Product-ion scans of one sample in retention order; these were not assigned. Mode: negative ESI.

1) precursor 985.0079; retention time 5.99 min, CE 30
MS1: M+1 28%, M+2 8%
ProductMz | 903.0024 | 821.0047 | 739.0023 | 656.9976 | 574.9905 | 492.9871 | 410.9820
I(rel) | 18 | 73 | 100 | 58 | 19 | 7 | 6

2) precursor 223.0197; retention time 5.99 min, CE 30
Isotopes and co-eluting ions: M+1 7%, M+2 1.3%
ProductMz | 59.0156
I(rel) | 100

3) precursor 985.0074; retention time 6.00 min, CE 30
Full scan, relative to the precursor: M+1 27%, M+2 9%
ProductMz | 903.0040 | 821.0114 | 739.0010 | 656.9988 | 574.9966 | 492.9933 | 410.9874
I(rel) | 14 | 66 | 100 | 57 | 21 | 8 | 6

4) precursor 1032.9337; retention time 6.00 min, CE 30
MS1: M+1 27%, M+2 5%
ProductMz | 1032.9222 | 991.9614 | 950.9409 | 868.9573 | 868.9163 | 868.8760 | 786.9306 | 704.8790 | 622.9337 | 141.0154
I(rel) | 12 | 12 | 100 | 7 | 58 | 7 | 42 | 4 | 5 | 26

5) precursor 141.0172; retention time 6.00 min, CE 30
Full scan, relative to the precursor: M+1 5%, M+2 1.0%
ProductMz | 59.0155
I(rel) | 100

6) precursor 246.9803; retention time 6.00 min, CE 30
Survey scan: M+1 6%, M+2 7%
ProductMz | 59.0140
I(rel) | 100

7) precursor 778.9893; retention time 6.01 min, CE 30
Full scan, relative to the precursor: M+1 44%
ProductMz | 696.9998 | 614.9918 | 574.9965 | 532.9839 | 492.9892 | 450.9803 | 410.9854 | 368.9745 | 328.9823
I(rel) | 6 | 44 | 12 | 100 | 18 | 22 | 76 | 11 | 11

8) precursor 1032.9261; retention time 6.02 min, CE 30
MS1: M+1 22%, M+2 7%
ProductMz | 1032.9336 | 950.9358 | 909.9575 | 868.9309 | 786.9279 | 704.9183 | 622.9166 | 540.9023 | 141.0167
I(rel) | 31 | 84 | 4 | 100 | 31 | 11 | 5 | 8 | 38

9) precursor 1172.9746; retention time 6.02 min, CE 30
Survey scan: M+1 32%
ProductMz | 1172.9700 | 1091.0079 | 1090.9755 | 1008.9763 | 926.9813 | 844.9713 | 762.9717 | 141.0178
I(rel) | 23 | 15 | 71 | 100 | 36 | 15 | 6 | 10

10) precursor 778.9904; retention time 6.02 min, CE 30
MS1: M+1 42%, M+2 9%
ProductMz | 696.9937 | 614.9905 | 574.9866 | 532.9874 | 492.9906 | 450.9753 | 410.9878 | 368.9758 | 328.9855
I(rel) | 10 | 76 | 8 | 100 | 28 | 40 | 62 | 19 | 8

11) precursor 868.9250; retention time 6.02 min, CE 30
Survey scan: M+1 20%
ProductMz | 868.9360 | 786.9280 | 704.9240 | 622.9185 | 540.9111 | 141.0160
I(rel) | 5 | 49 | 100 | 47 | 10 | 28

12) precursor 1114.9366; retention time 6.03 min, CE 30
ProductMz | 1114.9386 | 1073.9719 | 1032.9705 | 1032.9290 | 1032.8593 | 992.4457 | 991.9905 | 991.9414 | 950.9783 | 950.9299 | 868.9569 | 868.9151 | 786.9227 | 141.0176
I(rel) | 56 | 14 | 26 | 100 | 6 | 7 | 13 | 17 | 13 | 78 | 13 | 24 | 7 | 34

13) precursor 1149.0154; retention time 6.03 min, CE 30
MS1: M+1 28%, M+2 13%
ProductMz | 1067.0631 | 1067.0099 | 985.0815 | 985.0219 | 984.9915 | 903.0054 | 902.9774 | 821.0054 | 738.9995 | 657.0060 | 574.9987 | 469.0231 | 387.0311
I(rel) | 10 | 30 | 9 | 68 | 36 | 94 | 20 | 100 | 28 | 13 | 11 | 5 | 4

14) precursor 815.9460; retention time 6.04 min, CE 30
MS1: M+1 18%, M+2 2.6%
ProductMz | 569.9530 | 487.9786 | 387.0154 | 223.0185 | 141.0175 | 59.0154
I(rel) | 6 | 6 | 23 | 13 | 100 | 22

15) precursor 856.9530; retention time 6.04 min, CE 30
ProductMz | 734.9316 | 712.9598 | 630.9673 | 141.0165 | 59.0147
I(rel) | 9 | 6 | 11 | 100 | 9

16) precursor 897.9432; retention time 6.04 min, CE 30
ProductMz | 733.9952 | 733.9581 | 223.0186 | 142.0219 | 141.0163 | 59.0153
I(rel) | 7 | 5 | 4 | 4 | 100 | 9

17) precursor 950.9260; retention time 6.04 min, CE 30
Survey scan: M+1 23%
ProductMz | 950.9178 | 868.9857 | 868.9220 | 786.9293 | 704.9258 | 622.9115 | 141.0175
I(rel) | 9 | 6 | 86 | 100 | 25 | 8 | 24

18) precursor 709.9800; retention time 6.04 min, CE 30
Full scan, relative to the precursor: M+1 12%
ProductMz | 704.9321 | 704.9043 | 680.9404 | 622.8937 | 598.9666 | 246.9810 | 223.0192 | 141.0168 | 59.0146
I(rel) | 30 | 19 | 9 | 14 | 4 | 11 | 8 | 100 | 8

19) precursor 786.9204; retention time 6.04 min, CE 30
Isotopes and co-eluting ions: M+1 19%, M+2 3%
ProductMz | 704.9623 | 704.9183 | 704.8823 | 622.9191 | 540.9132 | 458.9114 | 376.9033 | 141.0163
I(rel) | 5 | 27 | 5 | 100 | 53 | 12 | 7 | 24

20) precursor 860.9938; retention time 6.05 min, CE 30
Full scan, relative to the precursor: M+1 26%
ProductMz | 779.0222 | 778.9912 | 778.9690 | 696.9846 | 656.9937 | 614.9842 | 574.9990 | 532.9996 | 532.9806 | 492.9966 | 492.9786 | 450.9792 | 410.9847
I(rel) | 10 | 6 | 6 | 85 | 13 | 100 | 11 | 10 | 30 | 6 | 5 | 12 | 14

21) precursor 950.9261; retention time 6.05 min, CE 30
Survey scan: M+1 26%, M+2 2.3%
ProductMz | 868.9338 | 786.9297 | 704.9642 | 704.9224 | 696.9966 | 622.9233 | 141.0173
I(rel) | 78 | 100 | 4 | 56 | 6 | 13 | 27

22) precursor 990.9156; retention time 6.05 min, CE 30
ProductMz | 908.9128 | 890.9029 | 886.9700 | 884.9501 | 868.9322 | 826.9580 | 826.9402 | 826.9149 | 802.9496 | 786.9243 | 764.9967 | 744.9221 | 704.9065 | 141.0171
I(rel) | 100 | 10 | 10 | 22 | 50 | 14 | 7 | 73 | 10 | 10 | 12 | 19 | 7 | 10

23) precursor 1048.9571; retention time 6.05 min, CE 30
ProductMz | 1048.9563 | 967.0060 | 966.9673 | 966.9256 | 966.8598 | 926.9254 | 884.9991 | 884.9567 | 884.9215 | 802.9420 | 762.9235 | 720.9362 | 638.9465 | 141.0138
I(rel) | 20 | 23 | 80 | 12 | 12 | 8 | 11 | 100 | 7 | 94 | 17 | 30 | 16 | 13

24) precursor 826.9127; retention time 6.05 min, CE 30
ProductMz | 744.9172 | 744.8886 | 720.9527 | 683.0170 | 662.9158 | 662.8676 | 638.9454 | 622.9115 | 600.9733 | 580.9117 | 562.9153 | 540.9223 | 498.8954 | 141.0147
I(rel) | 49 | 15 | 22 | 21 | 100 | 10 | 42 | 22 | 25 | 29 | 11 | 9 | 16 | 27

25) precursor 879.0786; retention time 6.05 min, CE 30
ProductMz | 714.9475 | 633.0360 | 551.0365 | 469.0321 | 387.0713 | 387.0276 | 305.0167 | 223.0152 | 141.0169 | 59.0123
I(rel) | 6 | 36 | 96 | 100 | 13 | 91 | 34 | 6 | 38 | 6

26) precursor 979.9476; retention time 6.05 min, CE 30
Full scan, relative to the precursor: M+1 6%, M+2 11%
ProductMz | 897.8358 | 387.0301 | 223.0241 | 141.0156 | 59.0133
I(rel) | 32 | 5 | 36 | 100 | 17

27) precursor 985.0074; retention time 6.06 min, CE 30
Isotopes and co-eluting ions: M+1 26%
ProductMz | 903.0165 | 892.9069 | 820.9995 | 739.0063 | 656.9930 | 574.9974 | 141.0167
I(rel) | 23 | 10 | 68 | 100 | 41 | 35 | 5

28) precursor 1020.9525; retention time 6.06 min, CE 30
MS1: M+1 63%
ProductMz | 898.9820 | 223.0173 | 141.0236 | 141.0181
I(rel) | 42 | 84 | 100 | 17

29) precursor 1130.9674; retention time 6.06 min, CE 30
ProductMz | 1130.9819 | 1048.9711 | 1048.9484 | 966.9558 | 141.0168 | 59.0134
I(rel) | 100 | 69 | 69 | 40 | 81 | 13

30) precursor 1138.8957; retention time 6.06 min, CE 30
ProductMz | 1138.8792 | 1097.9078 | 1097.8706 | 1056.9695 | 1056.9078 | 1056.8694 | 974.9017 | 974.8714 | 892.8558 | 141.0183
I(rel) | 63 | 14 | 5 | 5 | 100 | 37 | 7 | 13 | 9 | 4

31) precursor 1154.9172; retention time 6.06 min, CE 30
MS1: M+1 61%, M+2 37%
ProductMz | 1093.3766 | 1092.8685 | 1072.9561 | 1072.9211 | 1072.8866 | 1034.9854 | 1032.9402 | 990.9684 | 990.9404 | 990.8774 | 908.9122 | 908.8875 | 868.9435 | 141.0186
I(rel) | 29 | 22 | 61 | 100 | 21 | 21 | 56 | 34 | 82 | 27 | 33 | 26 | 39 | 31

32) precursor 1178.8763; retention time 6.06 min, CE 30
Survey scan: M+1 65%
ProductMz | 1178.8784 | 1134.7144 | 1134.6954 | 1117.0101 | 1116.9139 | 1096.9001 | 1096.8685 | 1074.9208 | 1072.9357 | 1056.8851 | 1014.9025 | 1014.8647 | 974.9118 | 141.0156
I(rel) | 47 | 19 | 24 | 36 | 29 | 100 | 29 | 21 | 19 | 42 | 37 | 9 | 9 | 20

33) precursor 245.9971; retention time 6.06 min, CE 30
ProductMz | 143.0770 | 59.0138
I(rel) | 26 | 100

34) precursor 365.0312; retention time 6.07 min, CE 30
ProductMz | 201.0261 | 141.0200 | 119.0049 | 59.0144
I(rel) | 100 | 8 | 6 | 30

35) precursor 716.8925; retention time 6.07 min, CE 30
ProductMz | 610.9450 | 574.9941 | 552.9990 | 492.9864 | 470.9914 | 410.9864 | 388.9986 | 328.9853 | 305.0205 | 246.9827 | 141.0146
I(rel) | 5 | 12 | 4 | 25 | 6 | 100 | 5 | 20 | 4 | 5 | 6

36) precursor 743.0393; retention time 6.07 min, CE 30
ProductMz | 680.9284 | 638.9630 | 601.0101 | 598.9603 | 576.9843 | 532.9799 | 519.0287 | 516.9534 | 474.9429 | 437.0192 | 434.9453 | 352.9463 | 328.9839 | 141.0164
I(rel) | 9 | 14 | 14 | 100 | 10 | 14 | 8 | 72 | 7 | 9 | 76 | 16 | 7 | 12

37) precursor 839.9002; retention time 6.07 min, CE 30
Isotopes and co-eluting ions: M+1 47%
ProductMz | 695.9748 | 613.9603 | 141.0153 | 59.0115
I(rel) | 9 | 12 | 100 | 15

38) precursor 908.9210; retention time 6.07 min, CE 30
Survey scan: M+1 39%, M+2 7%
ProductMz | 847.0270 | 826.9225 | 805.0211 | 802.9599 | 786.9342 | 762.9645 | 744.9163 | 720.9382 | 704.9235 | 662.9202 | 638.9457 | 622.9230 | 598.9307 | 141.0187
I(rel) | 11 | 100 | 10 | 35 | 41 | 14 | 82 | 30 | 13 | 16 | 12 | 12 | 15 | 16

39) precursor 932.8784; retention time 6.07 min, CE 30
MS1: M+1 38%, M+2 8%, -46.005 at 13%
ProductMz | 932.8845 | 850.8823 | 850.8550 | 788.9922 | 768.9163 | 768.8871 | 768.8687 | 744.9224 | 686.9054 | 686.8772 | 141.0170
I(rel) | 77 | 100 | 19 | 22 | 22 | 44 | 77 | 22 | 31 | 35 | 34

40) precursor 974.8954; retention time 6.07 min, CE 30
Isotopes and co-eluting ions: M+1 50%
ProductMz | 974.8815 | 892.9411 | 892.8894 | 892.8567 | 810.9042 | 810.8705 | 728.8889 | 141.0232 | 141.0124
I(rel) | 10 | 25 | 50 | 37 | 100 | 10 | 27 | 12 | 10

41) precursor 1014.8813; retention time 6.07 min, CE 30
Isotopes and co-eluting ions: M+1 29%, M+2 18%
ProductMz | 970.7563 | 970.7017 | 932.9133 | 932.8635 | 850.8725 | 686.8570 | 141.0210 | 141.0143
I(rel) | 7 | 14 | 42 | 21 | 100 | 30 | 12 | 8

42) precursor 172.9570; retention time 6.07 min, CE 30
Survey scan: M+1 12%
ProductMz | 154.9465 | 136.9378 | 76.9684
I(rel) | 7 | 100 | 9

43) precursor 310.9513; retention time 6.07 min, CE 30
ProductMz | 228.9304 | 204.9690 | 188.9389 | 167.0426 | 59.0160
I(rel) | 11 | 8 | 100 | 18 | 5

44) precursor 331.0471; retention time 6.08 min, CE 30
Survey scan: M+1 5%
ProductMz | 204.9691 | 186.9588 | 167.0426 | 141.0150 | 99.0060 | 59.0144
I(rel) | 81 | 9 | 25 | 12 | 8 | 100

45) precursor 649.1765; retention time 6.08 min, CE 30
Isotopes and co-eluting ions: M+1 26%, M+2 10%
ProductMz | 649.1766 | 586.8801 | 566.9422 | 522.8840 | 522.8560 | 485.0856 | 484.9440 | 484.9141 | 482.8798 | 482.8538 | 440.8659 | 400.8769 | 282.0329 | 141.0146
I(rel) | 100 | 1 | 2 | 1 | 3 | 2 | 1 | 1 | 2 | 1 | 4 | 2 | 2 | 2

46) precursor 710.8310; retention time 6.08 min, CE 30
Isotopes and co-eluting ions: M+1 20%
ProductMz | 692.3090 | 630.9059 | 628.8755 | 628.8366 | 628.7928 | 604.8782 | 546.8270 | 486.9697 | 141.0142
I(rel) | 7 | 13 | 10 | 43 | 6 | 6 | 100 | 8 | 12

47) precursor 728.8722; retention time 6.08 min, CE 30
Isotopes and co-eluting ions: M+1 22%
ProductMz | 646.8777 | 646.8522 | 564.8887 | 564.8533 | 482.8766 | 400.8825 | 141.0156
I(rel) | 50 | 16 | 100 | 16 | 63 | 4 | 7

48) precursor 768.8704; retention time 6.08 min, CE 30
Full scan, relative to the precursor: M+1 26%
ProductMz | 686.8778 | 662.9001 | 625.0280 | 624.9835 | 604.8782 | 145.0552 | 141.0116 | 59.0148
I(rel) | 100 | 21 | 41 | 82 | 67 | 26 | 39 | 17

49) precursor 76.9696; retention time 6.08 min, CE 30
ProductMz | 76.9697 | 59.9688
I(rel) | 54 | 100

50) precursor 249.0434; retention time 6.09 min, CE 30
ProductMz | 167.0436 | 150.0163 | 59.0145
I(rel) | 20 | 12 | 100

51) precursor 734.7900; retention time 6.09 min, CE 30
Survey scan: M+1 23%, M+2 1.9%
ProductMz | 672.9185 | 652.8139 | 652.7769 | 612.8131 | 141.0207
I(rel) | 17 | 43 | 69 | 100 | 8

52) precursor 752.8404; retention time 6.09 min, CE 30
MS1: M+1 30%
ProductMz | 690.7245 | 670.8445 | 670.8187 | 522.8481 | 141.0199
I(rel) | 28 | 100 | 59 | 8 | 21

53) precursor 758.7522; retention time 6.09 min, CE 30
ProductMz | 718.8013 | 718.7593 | 665.8170 | 652.8004 | 141.0124
I(rel) | 26 | 100 | 33 | 25 | 15

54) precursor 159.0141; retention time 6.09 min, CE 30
ProductMz | 59.0173
I(rel) | 100

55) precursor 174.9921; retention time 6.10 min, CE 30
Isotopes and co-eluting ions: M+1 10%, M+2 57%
ProductMz | 138.9359 | 138.9263 | 59.0145
I(rel) | 29 | 20 | 100

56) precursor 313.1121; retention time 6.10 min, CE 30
ProductMz | 273.0225 | 273.0039 | 272.9043 | 207.0420 | 190.9452 | 188.9380 | 167.0444 | 162.9636 | 150.0198 | 145.0625 | 128.0318 | 127.0499 | 56.9966
I(rel) | 4 | 4 | 12 | 31 | 25 | 78 | 100 | 40 | 16 | 61 | 11 | 27 | 6

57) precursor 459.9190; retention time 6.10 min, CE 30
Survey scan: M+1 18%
ProductMz | 333.9084 | 295.9133 | 295.8976 | 294.9045 | 274.0367 | 267.0947 | 142.0199 | 141.0194
I(rel) | 20 | 13 | 6 | 100 | 6 | 12 | 4 | 9

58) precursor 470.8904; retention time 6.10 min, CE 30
ProductMz | 328.9976 | 328.9803 | 306.9865 | 246.9834 | 224.9860 | 141.0162
I(rel) | 5 | 11 | 6 | 100 | 16 | 86

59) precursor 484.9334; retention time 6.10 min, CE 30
ProductMz | 467.9161 | 467.8978 | 400.8717 | 378.9798
I(rel) | 11 | 4 | 100 | 5

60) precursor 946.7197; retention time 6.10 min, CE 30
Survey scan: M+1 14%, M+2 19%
ProductMz | 928.7559 | 884.7761 | 864.7712 | 864.7422 | 864.7092
I(rel) | 52 | 63 | 100 | 12 | 12

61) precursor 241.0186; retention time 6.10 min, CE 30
ProductMz | 158.9675 | 158.9559 | 114.9705 | 99.9507 | 59.0144
I(rel) | 33 | 16 | 91 | 65 | 100

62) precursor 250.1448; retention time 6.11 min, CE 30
ProductMz | 61.9915 | 59.0153
I(rel) | 23 | 100

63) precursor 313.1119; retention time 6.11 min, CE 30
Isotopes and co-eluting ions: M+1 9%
ProductMz | 273.0017 | 272.9052 | 255.9786 | 207.0352 | 206.9347 | 190.0156 | 188.9402 | 167.0444 | 166.9447 | 162.9580 | 150.0122 | 145.0594 | 127.0496 | 109.0408
I(rel) | 6 | 11 | 11 | 26 | 15 | 6 | 56 | 100 | 4 | 16 | 15 | 32 | 26 | 12

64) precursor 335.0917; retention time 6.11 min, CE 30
ProductMz | 294.9011 | 228.9313 | 188.9388 | 167.0414
I(rel) | 36 | 34 | 100 | 6

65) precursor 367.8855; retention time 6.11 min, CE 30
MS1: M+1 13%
ProductMz | 294.9104 | 195.9652 | 188.9454
I(rel) | 100 | 11 | 43

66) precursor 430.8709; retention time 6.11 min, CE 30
ProductMz | 400.8815 | 270.9478 | 266.9859 | 222.9132 | 59.0153
I(rel) | 41 | 13 | 7 | 100 | 39

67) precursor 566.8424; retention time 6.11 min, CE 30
ProductMz | 484.9564 | 484.9307 | 484.8414 | 482.8525 | 467.9218 | 440.8613 | 402.8690 | 400.8754
I(rel) | 26 | 42 | 15 | 6 | 25 | 77 | 12 | 100

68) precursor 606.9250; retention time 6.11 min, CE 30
ProductMz | 506.8517 | 500.9862 | 500.8273 | 482.8757 | 400.8632 | 367.8795 | 145.0621
I(rel) | 14 | 14 | 100 | 42 | 64 | 12 | 58

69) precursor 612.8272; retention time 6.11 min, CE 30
ProductMz | 506.8691 | 506.8388 | 400.8773 | 347.9005
I(rel) | 5 | 100 | 22 | 8

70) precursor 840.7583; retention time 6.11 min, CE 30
ProductMz | 840.7798 | 840.7439 | 840.6931
I(rel) | 100 | 67 | 50

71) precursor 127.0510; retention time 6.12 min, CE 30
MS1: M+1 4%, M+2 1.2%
ProductMz | 41.9987
I(rel) | 100

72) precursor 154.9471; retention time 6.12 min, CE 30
ProductMz | 76.9711 | 59.0142
I(rel) | 5 | 100

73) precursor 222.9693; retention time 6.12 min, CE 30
ProductMz | 59.0140
I(rel) | 100

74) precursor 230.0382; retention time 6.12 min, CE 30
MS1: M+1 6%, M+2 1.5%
ProductMz | 168.0461 | 151.0168 | 145.0714 | 127.0489 | 123.9705 | 109.0368 | 61.9895 | 56.9973
I(rel) | 47 | 7 | 14 | 32 | 8 | 12 | 100 | 14

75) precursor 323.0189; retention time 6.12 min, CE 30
ProductMz | 240.9608 | 159.0136 | 158.9603 | 59.0140
I(rel) | 5 | 46 | 100 | 13

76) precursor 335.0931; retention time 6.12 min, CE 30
ProductMz | 294.9041 | 273.0024 | 228.9332 | 188.9380 | 167.0443
I(rel) | 28 | 7 | 24 | 100 | 7

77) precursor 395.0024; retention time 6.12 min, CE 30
ProductMz | 350.8632 | 313.0078 | 288.8896 | 273.0078 | 272.9114 | 270.9407 | 230.9359 | 207.0350 | 188.9384 | 167.0406 | 145.0595 | 128.0337 | 59.0137
I(rel) | 15 | 6 | 29 | 39 | 35 | 60 | 12 | 37 | 100 | 19 | 30 | 6 | 7

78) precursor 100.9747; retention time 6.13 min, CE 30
ProductMz | 60.9960 | 56.9987
I(rel) | 100 | 26

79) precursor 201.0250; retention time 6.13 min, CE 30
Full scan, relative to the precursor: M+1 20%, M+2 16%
ProductMz | 59.0145
I(rel) | 100

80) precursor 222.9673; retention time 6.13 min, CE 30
ProductMz | 59.0136
I(rel) | 100

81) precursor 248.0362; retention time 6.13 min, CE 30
ProductMz | 60.0170 | 59.0148
I(rel) | 100 | 59

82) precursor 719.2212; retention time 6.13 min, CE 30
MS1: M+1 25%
ProductMz | 719.2150 | 569.1893 | 569.1647 | 131.0346
I(rel) | 100 | 7 | 15 | 2

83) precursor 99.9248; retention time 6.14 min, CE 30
ProductMz | 60.0192
I(rel) | 100

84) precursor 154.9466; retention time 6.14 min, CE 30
ProductMz | 136.9378 | 76.9697 | 59.0143
I(rel) | 8 | 7 | 100

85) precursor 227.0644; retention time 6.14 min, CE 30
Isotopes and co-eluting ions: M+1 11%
ProductMz | 145.0625 | 144.9827 | 128.0360 | 127.0513 | 109.0382 | 99.0092 | 59.0142 | 56.9952
I(rel) | 21 | 6 | 7 | 34 | 21 | 5 | 100 | 15

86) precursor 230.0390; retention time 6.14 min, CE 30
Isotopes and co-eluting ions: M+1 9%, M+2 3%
ProductMz | 189.9420 | 150.0405 | 145.0586 | 128.0401 | 127.0508 | 101.0741 | 61.9886
I(rel) | 5 | 5 | 15 | 7 | 10 | 5 | 100

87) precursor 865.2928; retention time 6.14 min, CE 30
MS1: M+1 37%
ProductMz | 865.2897 | 719.2269
I(rel) | 7 | 100

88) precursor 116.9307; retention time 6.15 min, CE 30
ProductMz | 116.9287 | 99.9261 | 73.0286 | 59.0132
I(rel) | 8 | 100 | 13 | 16

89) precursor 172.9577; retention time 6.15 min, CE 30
ProductMz | 154.9493 | 136.9386 | 76.9708
I(rel) | 7 | 100 | 13

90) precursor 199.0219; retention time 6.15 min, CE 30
ProductMz | 116.9516 | 98.9975 | 96.9895 | 75.0104 | 73.0134 | 72.9956 | 59.0156
I(rel) | 100 | 29 | 36 | 19 | 9 | 73 | 51

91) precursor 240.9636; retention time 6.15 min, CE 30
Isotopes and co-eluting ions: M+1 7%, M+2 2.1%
ProductMz | 158.9620 | 145.0624 | 127.0530 | 114.9835 | 114.9685 | 59.0140
I(rel) | 70 | 27 | 100 | 32 | 16 | 97

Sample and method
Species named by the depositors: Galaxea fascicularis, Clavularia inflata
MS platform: ABI Sciex 6600 TripleTOF
Study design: Two symbiotic corals, the stony coral Galaxea fascicularis and the soft coral Clavularia inflata, were exposed to acute heat stress (33 °C for 72 h) or kept at 27 °C. Whole holobiont metabolomes were compared to identify lineage-specific thermal responses.
Method: HILIC, negative mode
Material: whole coral holobiont
Time: 72 h
Treatment: control (27 °C)
Project: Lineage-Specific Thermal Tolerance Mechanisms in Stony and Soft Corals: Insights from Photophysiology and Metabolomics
